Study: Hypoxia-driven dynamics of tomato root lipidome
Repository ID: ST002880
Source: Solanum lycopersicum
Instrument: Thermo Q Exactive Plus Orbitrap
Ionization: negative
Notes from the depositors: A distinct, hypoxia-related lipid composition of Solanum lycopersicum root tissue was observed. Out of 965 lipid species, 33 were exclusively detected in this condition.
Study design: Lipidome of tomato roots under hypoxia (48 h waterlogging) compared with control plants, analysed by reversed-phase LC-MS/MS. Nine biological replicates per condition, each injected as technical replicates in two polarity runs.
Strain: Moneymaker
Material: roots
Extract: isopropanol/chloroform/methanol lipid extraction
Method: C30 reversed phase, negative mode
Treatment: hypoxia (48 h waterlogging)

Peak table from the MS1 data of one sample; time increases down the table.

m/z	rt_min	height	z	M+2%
112.9802	16.36	1.9e5	-	-
213.9101	16.36	1.7e5	1	-
146.9206	16.36	1.6e5	-	-
131.9144	16.36	1.6e5	-	-
130.9277	16.36	1.5e5	-	-
259.9006	16.36	1.4e5	-	-
131.0337	16.36	1.2e5	-	-
210.9158	16.36	1.1e5	-	-
256.9062	16.36	6.7e4	-	-
763.5498	16.36	6.5e4	1	-
115.9152	16.36	5.9e4	-	-
115.9236	16.36	5.7e4	-	-
333.8559	16.38	7.5e4	-	-
113.9248	16.41	4.2e5	-	-
127.0387	16.41	5.8e4	-	-
336.8556	16.42	1.1e5	-	-
113.0228	16.43	1.8e5	-	-
117.9177	16.45	2.4e5	-	-
112.9445	16.45	1.3e5	-	-
330.8569	16.45	7.7e4	-	-
160.9344	16.45	7.4e4	-	-
190.9203	16.45	6.5e4	-	-
127.0387	16.45	5.6e4	-	-
334.8546	16.46	7.7e4	-	-
234.1577	16.46	5.8e4	-	-
214.9087	16.46	5.7e4	-	-
113.0238	16.48	1.6e5	-	-
113.9248	16.50	3.8e5	-	-
756.5552	16.50	2.8e5	1	12
101.9323	16.51	2.7e5	-	-
112.9451	16.51	1.7e5	-	-
121.0281	16.51	1.6e5	1	-
112.9806	16.51	1.6e5	-	-
303.8984	16.51	8.5e4	-	-
585.3772	16.51	8.1e4	-	-
199.8503	16.51	7.2e4	-	-
101.9400	16.51	6.5e4	-	-
115.8786	16.51	5.6e4	-	-
112.9804	16.54	1.6e5	-	-
159.8928	16.54	7.6e4	-	-
160.9344	16.54	6.8e4	-	-
127.0388	16.54	6.3e4	-	-
160.8915	16.56	6.9e4	-	-
112.9808	16.58	1.5e5	-	-
112.9801	16.59	1.8e5	-	-
335.8560	16.61	5.6e4	-	-
112.9457	16.62	1.6e5	-	-
744.5554	16.64	5.9e4	-	-
127.0387	16.65	6.2e4	-	-
113.0228	16.67	2.1e5	-	-
158.9897	16.67	9.7e4	-	-
113.9248	16.70	3.2e5	-	-
827.5896	16.70	9.7e4	1	-
197.9624	16.70	7.6e4	-	-
173.9253	16.70	7.0e4	-	-
257.9084	16.71	6.2e4	-	-
113.0229	16.75	2.0e5	-	-
112.9803	16.75	1.8e5	-	-
180.9723	16.77	8.6e4	-	-
112.9457	16.78	1.7e5	-	-
158.9896	16.82	1.0e5	-	-
991.6574	16.82	1.3e5	1	-
722.5553	16.84	1.2e5	1	19
756.5552	16.85	1.2e5	1	18
112.9803	16.86	1.7e5	-	-
134.8933	16.87	5.0e5	-	-
654.5681	16.87	7.9e4	-	-
112.9448	16.88	1.4e5	-	-
342.8549	16.89	8.6e4	-	-
294.9502	16.89	7.0e4	-	-
158.9813	16.89	6.0e4	-	-
749.4998	16.89	5.8e4	-	-
341.8573	16.90	7.3e4	-	-
128.9582	16.90	5.7e4	-	-
113.0233	16.91	1.7e5	-	-
248.9602	16.92	3.2e5	1	-
928.6346	16.92	2.0e5	1	18
259.9006	16.92	1.1e5	1	-
271.0160	16.92	1.0e5	-	-
256.9062	16.92	6.0e4	-	-
113.0222	16.93	8.2e4	-	-
117.9177	16.94	1.9e5	-	-
280.8983	16.94	6.0e4	-	-
974.6241	16.95	2.7e5	1	27
136.8904	16.95	2.3e5	-	-
216.8791	16.95	2.2e5	-	-
200.8582	16.95	1.9e5	-	-
681.5121	16.95	1.4e5	1	-
190.8875	16.95	1.0e5	-	-
113.0238	16.95	9.2e4	-	-
637.5051	16.95	9.1e4	1	-
184.8889	16.95	6.7e4	-	-
218.8774	16.97	1.5e5	-	-
615.4994	16.97	9.4e4	1	18
158.9682	16.97	6.0e4	-	-
127.0387	16.99	6.3e4	-	-
849.5885	17.00	1.0e5	1	19
146.9223	17.00	9.6e4	-	-
135.8935	17.00	8.3e4	-	-
112.9802	17.03	1.3e5	-	-
113.0230	17.07	1.6e5	-	-
715.5099	17.08	6.9e4	-	-
714.5071	17.11	1.6e5	-	-
212.8490	17.12	5.9e4	-	-
113.9248	17.13	3.1e5	-	-
134.8934	17.16	3.6e5	-	-
334.8546	17.16	8.0e4	-	-
127.0387	17.16	5.7e4	-	-
112.9802	17.17	1.8e5	-	-
113.9248	17.20	3.3e5	-	-
113.0240	17.20	1.1e5	-	-
158.9681	17.20	5.5e4	-	-
112.9458	17.22	1.6e5	-	-
133.9223	17.24	3.0e5	-	-
870.6228	17.24	7.8e4	-	-
156.8938	17.24	5.9e4	-	-
199.8504	17.24	5.9e4	-	-
113.9248	17.25	3.4e5	-	-
113.0227	17.25	2.0e5	-	-
160.9344	17.25	8.1e4	-	-
958.6900	17.25	7.6e4	-	-
303.8984	17.25	7.0e4	-	-
158.9814	17.25	5.7e4	-	-
330.8569	17.26	6.0e4	-	-
131.9143	17.27	1.3e5	-	-
113.0239	17.29	1.1e5	-	-
336.8556	17.29	1.1e5	-	-
112.9448	17.30	1.7e5	-	-
257.9084	17.30	6.6e4	-	-
461.4001	17.31	3.9e5	1	7
158.9897	17.31	1.2e5	-	-
158.9678	17.31	5.6e4	-	-
113.9248	17.32	3.4e5	-	-
113.0227	17.32	2.1e5	-	-
575.3929	17.32	1.1e5	1	-
173.9253	17.32	6.4e4	-	-
333.8559	17.32	6.4e4	-	-
828.5764	17.33	3.1e5	-	-
744.5553	17.39	3.6e5	1	14
113.0228	17.39	2.1e5	-	-
112.9802	17.39	1.9e5	-	-
829.5793	17.39	1.7e5	1	-
782.5707	17.39	6.3e4	1	18
127.0387	17.39	6.2e4	-	-
859.6266	17.41	4.2e5	1	8
112.9805	17.41	1.9e5	-	-
113.0237	17.41	1.6e5	-	-
515.4469	17.45	7.8e4	-	-
146.9223	17.46	9.1e4	-	-
248.9603	17.47	2.7e5	-	-
112.9801	17.49	1.6e5	-	-
871.6306	17.50	7.0e4	1	-
113.0235	17.52	1.9e5	-	-
112.9449	17.53	1.8e5	-	-
197.9624	17.53	7.6e4	-	-
127.0387	17.53	7.0e4	-	-
844.6522	17.57	2.0e5	1	13
131.0337	17.58	1.2e5	-	-
846.6227	17.58	1.2e5	1	15
199.8504	17.58	5.9e4	-	-
113.9248	17.60	3.2e5	-	-
113.0233	17.60	2.0e5	-	-
158.9674	17.60	5.9e4	-	-
112.9802	17.61	2.1e5	-	-
138.0184	17.61	1.5e5	-	-
145.0494	17.63	2.4e5	-	-
129.0544	17.63	8.8e4	-	-
115.9150	17.63	5.5e4	-	-
113.9248	17.64	3.4e5	-	-
118.9228	17.64	2.6e5	-	-
765.5287	17.64	1.4e5	1	-
160.8916	17.64	6.7e4	-	-
127.0387	17.64	6.6e4	-	-
112.9462	17.67	1.6e5	-	-
112.9800	17.67	1.8e5	-	-
134.9205	17.67	9.2e4	-	-
335.8561	17.67	5.7e4	-	-
158.9674	17.67	5.6e4	-	-
874.6627	17.68	3.1e5	1	20
271.0160	17.68	1.1e5	-	-
334.8547	17.68	8.8e4	-	-
201.8584	17.68	6.5e4	-	-
259.9006	17.69	1.7e5	1	-
158.9812	17.69	5.8e4	-	-
782.5707	17.73	2.8e5	1	-
200.8582	17.73	2.7e5	-	-
113.0229	17.73	2.1e5	-	-
256.9062	17.73	8.9e4	-	-
261.9141	17.73	8.4e4	-	-
342.8550	17.73	8.3e4	-	-
294.9503	17.73	7.4e4	-	-
112.9446	17.75	1.4e5	-	-
212.8490	17.75	6.6e4	-	-
136.8904	17.77	2.1e5	-	-
135.8936	17.78	8.5e4	-	-
113.0228	17.80	1.8e5	-	-
127.0387	17.81	5.8e4	-	-
113.9249	17.82	2.7e5	-	-
946.6908	17.82	1.3e5	1	22
529.4627	17.85	1.2e5	1	-
